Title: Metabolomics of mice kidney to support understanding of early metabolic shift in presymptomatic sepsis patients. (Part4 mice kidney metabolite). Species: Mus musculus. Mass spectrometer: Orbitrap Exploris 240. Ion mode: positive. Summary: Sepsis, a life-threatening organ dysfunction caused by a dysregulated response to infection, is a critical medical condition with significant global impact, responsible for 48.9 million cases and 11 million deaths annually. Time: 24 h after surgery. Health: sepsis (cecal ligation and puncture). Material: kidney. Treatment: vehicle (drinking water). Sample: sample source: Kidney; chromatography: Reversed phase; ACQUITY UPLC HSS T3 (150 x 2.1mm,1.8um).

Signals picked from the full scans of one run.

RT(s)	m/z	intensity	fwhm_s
71	250.122	2.8e5	4
72	177.087	4.0e5	3
72	132.065	3.8e5	4
72	221.077	3.1e5	5
72	275.172	7.7e5	7
72	119.118	3.7e5	3
72	204.098	3.1e5	3
72	70.065	2.5e5	4
73	162.124	1.7e6	4
73	116.071	1.5e6	4
73	158.092	1.4e6	4
73	176.116	1.2e6	4
73	432.222	1.1e6	3
73	130.097	7.6e5	3
73	157.108	6.2e5	4
73	191.066	2.6e5	3
74	164.109	1.2e6	3
74	247.985	8.8e5	3
74	76.076	5.9e5	3
74	349.033	5.2e5	3
74	210.134	5.1e5	3
74	239.150	4.0e5	3
74	153.092	3.8e5	4
74	229.975	2.5e5	3
74	264.108	1.5e6	3
74	232.140	8.5e5	5
74	134.118	7.5e5	5
74	183.086	7.0e5	3
74	165.076	2.8e5	3
75	234.108	8.0e5	3
76	141.999	1.1e6	3
76	205.068	4.4e5	4
76	123.988	4.1e5	3
76	122.027	4.0e5	3
76	285.119	2.7e5	4
76	90.091	5.0e5	5
76	180.087	3.1e5	6
77	222.183	3.6e5	3
77	203.081	3.4e5	5
77	205.082	3.3e5	3
77	240.054	2.4e5	3
78	203.053	3.3e5	4
78	217.082	2.5e5	5
79	237.181	1.6e6	3
79	207.098	4.3e5	4
79	233.063	2.8e5	4
79	247.153	2.5e5	2
79	219.170	2.4e5	5
80	150.076	1.0e6	4
80	244.079	8.0e5	3
80	133.050	6.7e5	4
80	259.086	6.6e5	3
80	190.107	6.3e5	5
80	250.985	5.3e5	3
80	260.053	4.6e5	3
80	194.102	4.5e5	3
80	262.103	4.2e5	5
80	132.065	4.1e5	3
80	176.092	3.7e5	3
80	186.087	2.9e5	2
80	166.053	1.9e6	4
80	177.087	1.8e6	3
80	204.087	1.6e6	3
80	395.048	1.2e6	2
80	186.076	6.7e5	3
80	224.992	6.0e5	2
80	315.168	4.4e5	3
80	222.097	4.4e5	3
80	86.096	3.8e5	3
80	139.015	3.4e5	3
80	159.076	3.3e5	5
80	201.087	3.2e5	3
80	199.086	2.5e5	3
81	426.985	6.0e5	3
81	286.961	5.1e5	3
81	235.093	4.7e5	3
82	90.055	7.9e5	4
82	262.140	7.0e5	3
82	319.161	6.0e5	3
82	276.167	1.8e6	3
82	69.033	8.3e5	2
82	303.178	8.3e5	3
82	110.071	5.1e5	3
82	144.102	4.5e5	3
82	204.098	3.7e5	5
83	117.959	1.4e6	5
83	291.130	7.9e5	3
83	290.146	5.6e5	3
84	341.331	1.5e6	3
84	69.137	1.2e6	3
84	172.166	1.1e6	3
84	203.086	8.7e5	4
84	279.192	8.6e5	3
84	191.102	7.7e5	3
84	288.248	6.7e5	3
84	111.148	6.2e5	3
84	89.964	5.4e5	23
84	114.055	5.2e5	4
84	275.135	5.1e5	3
84	173.092	4.2e5	3
84	323.218	1.9e6	3
84	163.110	1.2e6	3
84	85.028	1.2e6	4
84	88.076	3.0e5	6
85	188.176	1.7e6	3
85	248.124	1.0e6	3
85	189.135	3.2e5	3
85	245.077	2.9e5	2
85	263.087	2.9e5	3
86	69.045	6.5e5	5
86	177.087	4.5e5	2
86	307.161	4.0e5	3
86	76.076	1.0e6	3
86	235.092	8.6e5	3
86	247.042	6.2e5	3
86	406.132	3.1e5	2
87	304.162	1.6e6	3
87	114.091	7.6e5	3
88	205.082	5.7e5	3
88	221.113	5.6e5	3
88	222.097	5.5e5	4
88	278.128	4.9e5	3
88	260.053	2.6e5	5
88	215.995	1.5e6	3
88	285.053	1.4e6	3
88	161.092	1.3e6	3
88	399.108	1.3e6	3
88	337.161	1.3e6	3
88	204.087	8.8e5	5
88	422.099	7.4e5	2
88	231.134	7.4e5	3
88	244.079	7.3e5	5
88	445.138	5.5e5	2
88	384.144	5.5e5	2
88	186.076	4.3e5	5
88	559.194	4.2e5	3
88	499.208	2.4e5	3
90	137.071	9.0e5	3
90	120.066	6.9e5	2
90	236.113	1.9e6	3
90	168.087	1.1e6	3
90	150.076	5.9e5	3
90	218.114	3.6e5	2
90	133.050	3.1e5	3
92	117.959	1.3e6	6
92	192.123	3.8e5	3
93	133.074	1.2e6	3
93	147.076	1.0e6	3
93	204.123	9.8e5	3
93	252.163	8.4e5	2
93	202.137	8.3e5	2
93	186.112	6.4e5	3
93	130.086	6.0e5	3
93	162.956	5.8e5	3
93	403.266	5.7e5	2
93	134.027	5.6e5	2
93	248.160	5.2e5	2
93	102.055	5.0e5	2
93	259.140	4.8e5	2
93	200.103	4.1e5	3
93	203.103	4.0e5	2
93	187.071	3.8e5	2
93	308.134	3.6e5	2
93	201.632	3.6e5	3
93	73.969	3.3e5	27
93	296.134	3.1e5	5
93	303.178	3.1e5	3
93	172.108	2.9e5	2
93	161.092	2.9e5	2
93	232.001	2.9e5	3
93	205.082	2.8e5	2
93	190.132	2.5e5	4
94	201.087	1.6e6	3
94	191.103	1.5e6	3
94	249.108	1.2e6	3
94	263.087	7.1e5	2
94	148.060	6.5e5	3
94	276.119	6.2e5	3
94	218.114	5.6e5	3
94	227.114	4.1e5	3
94	173.092	2.9e5	2
94	245.169	2.6e5	2
95	244.129	4.2e5	3
95	292.103	2.5e5	3
96	169.097	1.9e6	3
96	102.091	1.6e6	3
96	152.071	8.7e5	3
96	225.123	8.4e5	3
96	546.203	2.4e5	5
96	361.165	4.2e5	3
96	80.049	3.2e5	10
97	186.106	1.9e6	3
97	132.102	4.1e5	4
97	521.106	2.7e5	3
97	252.078	2.7e5	3
98	222.112	9.4e5	14
98	277.103	6.7e5	3
98	259.092	5.8e5	3
98	365.105	2.7e5	4
99	116.107	2.7e5	2
99	257.124	2.8e5	4
100	217.118	8.2e5	4
100	175.108	4.5e5	5
101	288.228	9.8e5	4
101	217.068	7.3e5	3
101	163.060	3.9e5	3
102	117.959	1.2e6	17
102	89.964	5.6e5	20
102	188.115	3.8e5	4
102	275.171	2.9e5	4
102	375.224	2.8e5	4
103	74.096	1.4e6	2
103	141.066	4.5e5	2
104	189.123	3.0e5	4
104	248.160	4.3e5	3
104	248.113	4.0e5	4
106	204.147	6.6e5	3
106	302.067	4.6e5	3
106	176.139	1.1e6	3
106	117.066	4.9e5	3
106	144.048	3.2e5	3
106	179.128	2.9e5	13
107	232.129	1.9e6	3
107	171.076	3.3e5	4
107	357.250	2.5e5	14
108	72.080	9.4e5	3
108	173.092	6.2e5	3
108	346.683	3.2e5	2
109	360.224	1.4e6	3
109	80.049	1.1e6	7
109	259.668	6.7e5	3
109	399.145	4.1e5	3
109	518.330	2.6e5	3
109	324.059	6.5e5	3
109	235.119	3.7e5	3
110	406.163	1.7e6	3
110	289.085	1.5e6	3
110	218.011	1.3e6	3
110	405.156	8.6e5	3
110	255.098	7.0e5	3
110	693.233	6.2e5	3
110	694.239	5.5e5	3
110	577.162	4.5e5	3
110	123.055	4.4e5	5
110	460.083	4.0e5	3
110	522.235	3.9e5	3
110	333.177	2.8e5	3
110	432.619	2.8e5	2
110	335.090	2.8e5	3
110	140.069	2.6e5	6
111	160.133	5.3e5	4
111	389.214	9.3e5	3
113	80.049	1.7e6	13
113	104.071	1.3e6	3
113	144.048	1.0e6	3
113	287.117	7.2e5	3
113	347.203	3.2e5	2
113	289.187	1.4e6	3
113	222.112	9.4e5	5
113	256.275	5.6e5	3
113	140.143	2.8e5	3
113	374.215	2.8e5	3
114	245.113	7.4e5	3
114	346.209	5.9e5	3
114	207.098	5.8e5	3
114	180.069	4.9e5	3
114	255.145	4.4e5	3
115	174.087	2.6e5	3
115	84.044	1.0e6	3
115	241.130	8.8e5	3
115	74.060	5.0e5	3
115	118.123	3.8e5	2
115	114.091	2.6e5	48
116	145.050	9.5e5	3
116	132.958	2.5e5	35
117	289.187	1.4e6	3
117	246.181	1.9e6	4
117	173.092	8.8e5	5
118	212.113	4.1e5	4
118	74.096	2.6e5	26
119	217.068	5.7e5	4
119	203.103	3.7e5	14
120	272.172	1.8e6	4
120	146.027	9.9e5	4
121	259.092	4.7e5	3
121	130.086	4.7e5	3
121	129.102	2.8e5	4
122	317.218	2.4e5	4
122	388.231	2.5e5	4
125	262.176	1.1e6	4
125	102.055	4.9e5	4
125	116.071	4.2e5	7
125	189.073	3.0e5	16
125	303.203	2.5e5	4
126	190.964	9.3e5	4
126	72.081	3.5e5	5
127	89.964	5.2e5	17
128	361.220	5.7e5	3
128	264.101	5.5e5	3
129	146.118	3.4e5	5
130	147.076	2.5e5	4
130	230.113	1.0e6	4
130	80.049	5.0e5	3
130	212.103	2.8e5	4
130	126.091	2.5e5	5
132	104.107	4.1e5	29
132	118.086	1.0e6	5
132	201.123	3.9e5	4
132	72.081	3.7e5	7
133	80.049	4.1e5	10
134	246.156	4.0e5	5
134	124.039	3.4e5	3
134	141.959	2.6e5	7
135	118.086	9.9e5	13
135	256.082	6.0e5	5
137	69.045	4.1e5	9
138	158.118	8.5e5	5
141	353.029	1.2e6	3
141	249.983	6.7e5	4
141	102.055	5.9e5	4
141	352.021	4.3e5	3
141	555.999	3.9e5	3
141	501.072	2.9e5	3
141	705.050	2.8e5	3
141	172.040	2.6e5	4
141	278.153	5.7e5	3
145	69.045	4.2e5	7
145	237.090	2.5e5	4
146	89.964	5.9e5	17
146	250.128	4.1e5	8
148	118.086	1.1e6	12
148	145.049	8.1e5	4
148	85.028	6.7e5	4
148	80.049	4.0e5	11
148	205.121	2.7e5	4
148	141.066	2.5e5	4
149	90.055	5.7e5	3
149	183.074	4.4e5	4
150	113.034	4.4e5	4
153	276.167	7.0e5	5
156	191.103	1.5e6	4
156	120.065	6.8e5	4
156	173.092	4.6e5	5
157	218.114	1.6e6	5
157	200.103	1.3e6	4
157	201.087	1.1e6	5
158	259.092	4.6e5	3
158	152.032	2.9e5	3
158	229.975	2.6e5	6
158	286.140	1.0e6	5
160	306.159	1.1e6	6
161	148.043	4.4e5	10
162	304.162	4.8e5	5
166	118.086	9.2e5	12
169	309.138	9.9e5	5
169	188.074	6.0e5	6
169	124.039	5.2e5	4
171	146.092	7.7e5	4
171	115.039	6.3e5	5
171	85.028	4.7e5	6
171	182.102	2.7e5	5
172	150.076	1.5e6	4
172	248.124	5.8e5	6
172	73.028	3.1e5	5
176	118.086	9.3e5	18
176	310.176	4.4e5	5
176	239.103	2.5e5	5
177	215.648	3.9e5	6
185	328.162	2.6e5	5
185	72.081	8.6e5	4
187	204.087	5.2e5	5
191	212.113	6.6e5	5
191	163.060	4.4e5	5
191	217.068	4.3e5	5
192	118.086	9.1e5	5
196	306.159	1.0e6	5
198	191.103	1.4e6	5
200	278.117	4.5e5	5
201	112.050	5.9e5	5
201	244.093	3.2e5	5
203	251.106	5.2e5	6
206	118.086	8.9e5	36
207	89.964	8.2e5	81
207	135.969	3.9e5	79
209	389.214	3.4e5	5
209	246.145	8.1e5	5
212	201.087	7.8e5	5
213	175.108	1.6e6	5
213	72.081	5.2e5	5
213	205.118	2.5e5	4
215	107.070	2.9e5	6
217	221.113	2.8e5	5
221	136.062	1.1e6	5
222	317.193	3.9e5	5
222	264.873	2.9e5	70
224	117.959	1.5e6	142
224	69.045	4.6e5	87
226	208.653	9.0e5	5
226	86.096	6.6e5	2
227	246.145	1.9e6	6
